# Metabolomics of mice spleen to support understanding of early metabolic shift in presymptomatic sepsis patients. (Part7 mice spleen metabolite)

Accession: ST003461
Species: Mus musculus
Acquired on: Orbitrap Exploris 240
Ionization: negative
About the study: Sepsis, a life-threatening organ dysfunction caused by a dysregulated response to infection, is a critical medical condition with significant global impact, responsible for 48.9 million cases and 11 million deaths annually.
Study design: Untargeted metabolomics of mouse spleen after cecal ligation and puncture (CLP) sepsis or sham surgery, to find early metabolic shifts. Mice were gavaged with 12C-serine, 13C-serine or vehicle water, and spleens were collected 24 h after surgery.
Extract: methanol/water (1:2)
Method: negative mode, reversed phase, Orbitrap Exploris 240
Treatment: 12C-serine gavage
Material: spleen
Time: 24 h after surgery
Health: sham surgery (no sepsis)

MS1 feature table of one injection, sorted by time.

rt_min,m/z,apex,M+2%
5.75,580.285,1.0e5,-
5.75,213.915,8.7e4,-
5.75,199.899,5.6e4,-
5.75,130.875,4.0e4,-
5.75,224.896,4.0e4,-
5.76,279.135,2.9e5,-
5.76,273.109,1.5e5,-
5.76,231.871,1.1e5,-
5.76,424.057,7.2e4,-
5.76,275.880,5.0e4,-
5.76,377.044,4.4e4,-
5.77,100.934,2.5e5,-
5.77,195.811,5.8e4,-
5.77,414.029,5.2e4,-
5.77,189.870,3.7e4,-
5.77,298.835,3.6e4,-
5.79,306.992,1.8e5,-
5.79,593.311,1.8e5,-
5.79,403.068,1.3e5,-
5.79,290.115,8.5e4,-
5.79,393.039,8.4e4,-
5.79,342.968,8.2e4,-
5.79,358.198,7.8e4,-
5.79,383.011,5.7e4,-
5.79,195.913,3.9e4,-
5.80,332.096,2.9e5,-
5.80,335.034,1.5e5,-
5.80,271.015,1.3e5,-
5.80,325.005,1.1e5,-
5.80,507.131,9.7e4,-
5.80,323.998,7.7e4,-
5.80,511.793,7.3e4,-
5.80,337.034,7.0e4,-
5.80,368.007,5.8e4,-
5.80,382.980,5.1e4,-
5.80,393.009,4.8e4,-
5.80,351.078,4.7e4,-
5.80,317.021,4.7e4,-
5.80,112.988,4.6e4,-
5.81,377.183,7.8e4,-
5.81,392.035,7.5e4,-
5.81,331.142,7.4e4,-
5.81,378.036,6.2e4,-
5.81,448.019,5.8e4,-
5.81,303.096,5.7e4,-
5.82,374.981,2.6e5,-
5.82,164.836,1.7e5,-
5.82,385.010,1.6e5,-
5.82,364.952,1.5e5,-
5.82,925.030,9.2e4,-
5.82,398.183,7.8e4,-
5.83,332.031,2.5e5,-
5.83,322.003,2.0e5,-
5.83,287.034,7.7e4,-
5.83,286.177,7.2e4,-
5.83,308.864,6.4e4,-
5.83,402.178,6.1e4,-
5.83,204.124,4.1e4,-
5.84,355.987,2.7e5,-
5.84,227.104,1.6e5,-
5.84,347.955,9.2e4,-
5.84,357.983,8.1e4,-
5.84,321.018,7.0e4,-
5.84,859.417,5.9e4,-
5.85,512.113,2.7e5,-
5.85,342.052,1.5e5,-
5.85,130.087,1.1e5,-
5.85,593.329,1.1e5,-
5.85,744.926,7.3e4,-
5.85,292.010,6.7e4,-
5.85,404.005,6.2e4,-
5.85,514.967,5.7e4,-
5.86,328.995,2.7e5,-
5.86,290.013,2.7e5,-
5.86,457.174,2.4e5,-
5.86,269.112,2.4e5,-
5.86,446.980,2.2e5,-
5.86,317.094,1.8e5,-
5.86,202.122,1.8e5,-
5.86,344.051,1.7e5,-
5.86,157.135,1.7e5,-
5.86,359.024,1.5e5,-
5.86,490.149,1.4e5,-
5.86,334.023,1.3e5,-
5.86,414.034,1.2e5,-
5.86,329.983,1.2e5,-
5.86,369.037,1.2e5,-
5.86,348.995,1.0e5,-
5.86,315.118,9.3e4,-
5.86,570.161,8.9e4,-
5.86,335.104,7.7e4,-
5.86,337.099,7.5e4,-
5.86,331.082,6.8e4,-
5.86,305.045,6.7e4,-
5.86,318.052,6.7e4,-
5.86,350.003,6.4e4,-
5.86,354.016,6.4e4,-
5.86,436.951,6.0e4,-
5.86,227.121,6.0e4,-
5.86,458.980,5.3e4,-
5.86,323.994,5.1e4,-
5.86,286.102,5.0e4,-
5.86,203.087,4.9e4,-
5.86,363.037,4.9e4,-
5.86,308.023,4.7e4,-
5.86,314.027,4.4e4,-
5.86,386.001,4.2e4,-
5.86,289.099,3.9e4,-
5.86,448.980,3.8e4,-
5.87,486.179,3.0e5,-
5.87,522.156,2.5e5,-
5.87,433.267,1.7e5,-
5.87,233.096,1.0e5,-
5.87,524.153,6.9e4,-
5.87,342.167,3.7e4,-
5.88,304.130,2.8e5,-
5.88,356.000,1.7e5,-
5.88,345.128,1.5e5,-
5.88,357.997,9.7e4,-
5.88,322.020,9.7e4,-
5.88,331.060,7.9e4,-
5.88,321.031,6.9e4,-
5.89,393.191,2.2e5,-
5.89,420.210,1.6e5,-
5.89,357.214,7.3e4,-
5.89,846.376,6.6e4,-
5.91,279.084,1.3e5,-
5.91,199.899,6.1e4,-
5.91,169.925,5.6e4,-
5.92,318.110,2.6e5,-
5.92,207.837,2.0e5,-
5.92,221.843,1.2e5,-
5.92,209.834,7.0e4,-
5.92,235.858,3.6e4,-
5.93,219.845,2.0e5,-
5.93,205.840,1.8e5,-
5.93,170.833,1.1e5,-
5.93,189.858,1.0e5,-
5.93,163.847,7.8e4,-
5.93,161.850,7.5e4,-
5.93,197.808,7.4e4,-
5.93,148.879,5.5e4,-
5.93,203.886,5.2e4,-
5.93,187.873,4.9e4,-
5.93,224.895,4.3e4,-
5.94,354.021,2.9e5,65
5.94,302.136,2.5e5,-
5.94,284.125,1.6e5,-
5.94,311.107,1.3e5,-
5.94,343.130,1.2e5,-
5.94,276.102,1.1e5,-
5.94,123.902,9.8e4,-
5.94,238.875,7.1e4,-
5.94,129.867,6.9e4,-
5.94,133.907,6.8e4,-
5.94,219.863,6.5e4,-
5.94,201.889,6.2e4,-
5.94,255.822,6.1e4,-
5.94,234.924,5.7e4,-
5.94,195.811,5.6e4,-
5.94,157.899,5.1e4,-
5.94,293.885,4.9e4,-
5.94,442.066,4.7e4,-
5.94,213.873,4.4e4,-
5.94,875.429,4.1e4,-
5.95,286.177,2.2e5,-
5.95,329.081,8.5e4,-
5.95,319.052,6.3e4,-
5.95,297.143,4.5e4,-
5.95,475.011,4.3e4,-
5.95,727.342,4.2e4,-
5.95,481.144,4.0e4,-
5.95,297.827,3.9e4,-
5.96,835.432,2.1e5,-
5.96,538.165,9.8e4,-
5.96,400.170,4.8e4,-
5.96,359.184,3.9e4,-
5.97,332.146,1.5e5,-
5.97,313.049,1.2e5,-
5.97,348.018,1.0e5,-
5.97,383.995,7.7e4,-
5.97,380.194,7.5e4,-
5.97,349.026,6.8e4,-
5.98,330.204,2.4e5,-
5.98,358.047,1.8e5,-
5.98,241.119,1.7e5,-
5.98,373.123,1.7e5,-
5.98,281.112,9.6e4,-
5.98,481.242,5.0e4,-
6.00,721.308,6.3e4,-
6.00,350.172,3.9e4,-
6.01,345.039,1.1e5,-
6.01,267.081,7.5e4,-
6.02,130.087,2.4e5,-
6.02,359.107,1.9e5,-
6.02,267.096,1.5e5,-
6.02,344.031,1.4e5,-
6.02,300.193,1.1e5,-
6.02,334.002,9.2e4,-
6.02,210.077,7.9e4,-
